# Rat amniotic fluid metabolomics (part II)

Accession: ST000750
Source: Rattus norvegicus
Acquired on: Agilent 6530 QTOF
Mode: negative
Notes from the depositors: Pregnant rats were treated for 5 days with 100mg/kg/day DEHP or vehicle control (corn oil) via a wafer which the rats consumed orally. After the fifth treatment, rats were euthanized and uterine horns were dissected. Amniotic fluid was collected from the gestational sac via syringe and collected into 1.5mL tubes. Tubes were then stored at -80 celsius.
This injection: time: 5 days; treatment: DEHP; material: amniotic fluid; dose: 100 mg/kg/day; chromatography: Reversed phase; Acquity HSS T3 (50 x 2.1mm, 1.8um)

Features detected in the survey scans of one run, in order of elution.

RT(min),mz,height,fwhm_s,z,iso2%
13.04,313.119,1.9e3,5,1,-
13.05,146.938,1.2e3,52,-,-
13.09,110.976,1.4e3,81,-,-
13.10,159.102,9.7e2,7,-,-
13.11,144.924,1.3e3,50,-,-
13.11,255.822,1.3e3,83,-,-
13.12,207.838,1.1e3,3,-,-
13.14,130.952,2.3e3,35,-,-
13.18,265.854,1.1e3,5,-,-
13.20,130.951,2.1e3,6,-,-
13.22,219.849,1.0e3,5,-,-
13.24,235.924,1.3e3,36,-,-
13.24,144.926,1.1e3,9,-,-
13.25,256.953,1.0e3,30,-,-
13.26,188.950,1.2e3,13,-,-
13.27,190.936,1.5e3,5,-,-
13.28,130.950,2.3e3,11,-,-
13.29,190.933,1.6e3,16,-,-
13.33,230.956,1.1e3,13,-,-
13.33,219.846,1.0e3,5,-,-
13.34,269.175,1.2e3,4,-,-
13.35,178.974,1.7e3,39,-,-
13.36,223.097,3.8e3,8,1,-
13.36,238.931,1.0e3,74,-,-
13.37,267.848,1.0e3,34,-,-
13.45,313.119,1.8e3,5,-,-
13.49,146.936,1.2e3,10,-,-
13.52,381.122,1.6e3,5,1,-
13.53,345.145,1.6e3,4,1,-
13.54,372.901,1.2e3,72,-,-
13.56,185.117,1.2e3,5,-,-
13.57,207.931,1.8e3,141,-,-
13.60,239.903,1.3e3,49,-,-
13.60,231.931,9.4e2,45,-,-
13.62,178.975,1.8e3,28,-,-
13.63,146.938,1.3e3,25,-,-
13.63,300.903,1.1e3,32,-,-
13.66,144.924,1.3e3,37,-,-
13.68,61.990,1.0e3,4,-,-
13.70,378.917,1.3e3,33,-,-
13.71,372.898,1.1e3,4,-,-
13.72,219.847,1.4e3,30,-,-
13.73,175.959,1.4e3,47,-,-
13.75,215.869,1.4e3,49,-,-
13.84,256.955,9.5e2,13,-,-
13.86,219.849,1.1e3,7,-,-
13.88,230.955,1.3e3,79,-,-
13.91,440.888,1.1e3,63,-,-
13.95,113.989,1.0e3,6,-,-
13.97,381.122,1.8e3,5,1,49
13.97,146.936,1.2e3,5,-,-
13.98,345.146,1.6e3,5,1,-
14.00,178.974,1.7e3,36,-,-
14.00,982.991,1.3e3,116,1,-
14.05,161.046,1.0e3,6,-,-
14.06,136.862,9.5e2,23,-,-
14.07,313.120,2.8e3,9,1,-
14.10,300.904,1.0e3,4,-,-
14.12,219.849,1.2e3,6,-,-
14.14,190.928,1.9e3,195,-,-
14.16,146.937,1.1e3,17,-,-
14.16,238.933,9.3e2,8,-,-
14.21,265.852,1.3e3,6,-,-
14.21,251.129,1.1e3,6,-,-
14.21,300.900,9.6e2,3,-,-
14.22,238.930,9.4e2,5,-,-
14.23,379.168,2.7e3,4,1,47
14.24,267.029,2.2e3,5,-,-
14.24,389.197,2.0e3,5,1,-
14.26,235.925,1.4e3,130,-,-
14.26,265.850,1.3e3,17,-,-
14.29,145.930,1.2e3,24,-,-
14.30,173.118,1.9e3,5,-,-
14.31,187.133,9.4e2,7,-,-
14.34,152.980,1.2e3,17,-,-
14.36,300.904,1.1e3,9,-,-
14.36,129.974,9.6e2,76,-,-
14.40,134.867,2.5e3,114,-,-
14.40,238.931,1.1e3,85,-,-
14.40,152.977,1.1e3,4,-,-
14.42,221.843,1.0e3,57,-,-
14.43,347.186,1.5e3,5,-,-
14.44,146.938,1.0e3,9,-,-
14.46,267.848,1.1e3,44,-,-
14.48,313.119,2.5e3,5,1,-
14.48,255.821,1.2e3,10,-,-
14.50,232.915,2.0e3,249,-,-
14.50,372.901,1.4e3,76,-,-
14.51,280.168,2.1e3,6,1,38
14.52,258.171,1.4e3,6,-,-
14.53,329.190,2.3e3,4,-,-
14.54,413.168,1.9e3,3,-,-
14.55,115.040,3.1e3,4,-,-
14.55,361.127,1.8e3,5,-,-
14.56,146.936,1.2e3,11,-,-
14.62,225.149,2.7e3,5,1,-
14.63,221.843,1.3e3,20,-,-
14.64,146.939,1.2e3,13,-,-
14.65,300.903,9.9e2,11,-,-
14.68,378.918,1.4e3,77,-,-
14.71,413.200,2.3e3,13,-,-
14.71,134.869,1.8e3,6,-,-
14.71,265.851,1.4e3,26,-,-
14.72,130.946,3.4e3,5,-,-
14.72,316.947,9.8e2,73,-,-
14.73,178.976,1.3e3,5,-,-
14.77,957.970,2.8e3,2,1,-
14.77,956.974,1.0e3,43,-,-
14.78,267.849,1.1e3,15,-,-
14.79,209.084,2.6e3,23,-,-
14.81,211.918,1.0e3,15,-,-
14.85,178.974,1.5e3,37,-,-
14.86,239.902,1.1e3,3,-,-
14.87,267.847,1.0e3,18,-,-
14.88,336.204,9.3e2,7,-,-
14.93,130.948,3.6e3,89,-,-
14.93,215.128,2.7e3,5,-,-
14.95,173.926,9.6e2,27,-,-
14.96,300.903,1.2e3,40,-,-
15.01,265.851,1.5e3,31,-,-
15.01,146.937,1.4e3,22,-,-
15.03,440.887,1.0e3,88,-,-
15.04,255.822,1.3e3,69,-,-
15.05,230.956,1.3e3,6,-,-
15.06,345.171,4.3e3,5,1,-
15.06,239.904,1.0e3,26,-,-
15.10,289.106,2.3e3,6,-,-
15.11,134.865,2.0e3,5,-,-
15.11,357.093,1.1e3,5,-,-
15.12,351.075,9.4e2,5,-,-
15.13,187.133,1.2e3,17,-,-
15.21,134.866,2.1e3,5,-,-
15.23,230.954,1.1e3,18,-,-
15.26,178.972,1.4e3,22,-,-
15.29,372.901,1.1e3,36,-,-
15.30,199.133,2.2e3,6,1,-
15.31,134.869,2.1e3,14,-,-
15.31,219.847,1.6e3,92,-,-
15.34,345.132,1.3e3,5,-,-
15.36,251.095,5.1e3,23,1,-
15.36,323.150,2.1e3,5,1,-
15.38,329.139,1.5e3,4,-,-
15.38,207.102,1.5e3,11,-,-
15.40,187.134,1.4e3,21,-,-
15.40,217.865,1.1e3,130,-,-
15.43,129.128,1.7e3,17,-,-
15.45,134.865,2.0e3,11,-,-
15.45,361.126,1.4e3,4,-,-
15.45,134.890,1.1e3,6,-,-
15.46,391.213,4.2e3,5,1,-
15.47,381.184,4.2e3,5,1,32
15.47,313.120,3.7e3,5,1,-
15.47,221.843,1.3e3,66,-,-
15.48,512.269,2.7e3,11,-,-
15.48,201.146,1.0e3,8,-,-
15.48,131.947,9.8e2,10,-,-
15.49,173.118,2.4e3,10,-,-
15.49,239.903,9.9e2,25,-,-
15.51,300.902,1.1e3,22,-,-
15.54,134.868,2.0e3,6,-,-
15.56,249.113,2.0e3,5,-,-
15.57,178.974,1.5e3,18,-,-
15.58,363.183,9.3e2,5,-,-
15.65,215.869,1.7e3,113,-,-
15.67,134.869,1.9e3,10,-,-
15.69,515.288,2.2e3,13,1,-
15.69,191.107,9.5e2,6,-,-
15.76,300.902,1.0e3,10,-,-
15.76,239.904,1.1e3,42,-,-
15.77,267.848,1.3e3,46,-,-
15.78,257.819,1.6e3,129,-,-
15.78,956.973,1.5e3,7,-,-
15.78,146.937,1.2e3,39,-,-
15.79,281.864,9.6e2,22,-,-
15.80,391.070,2.1e3,5,1,-
15.80,255.822,1.7e3,71,-,-
15.80,265.851,1.6e3,152,-,-
15.80,397.087,1.4e3,5,1,-
15.80,221.845,1.0e3,4,-,-
15.81,391.072,2.3e3,6,-,-
15.81,459.059,1.2e3,5,-,-
15.81,365.076,1.1e3,5,-,-
15.81,134.891,1.3e3,15,-,-
15.81,279.866,1.0e3,46,-,-
15.82,219.846,1.7e3,22,-,-
15.82,187.872,9.6e2,5,-,-
15.83,129.936,1.4e3,18,-,-
15.84,162.839,1.9e3,168,-,-
15.86,278.153,3.6e3,5,1,44
15.86,512.269,2.2e3,13,-,-
15.86,300.135,2.1e3,4,1,41
15.86,372.134,1.5e3,6,-,-
15.86,378.152,1.2e3,5,-,-
15.89,293.138,2.5e3,4,-,-
15.90,331.155,3.6e3,6,1,-
15.91,173.926,1.1e3,17,-,-
15.93,300.905,9.6e2,6,-,-
15.95,253.141,1.0e3,4,-,-
15.96,223.133,1.1e3,6,-,-
16.01,300.901,1.2e3,13,-,-
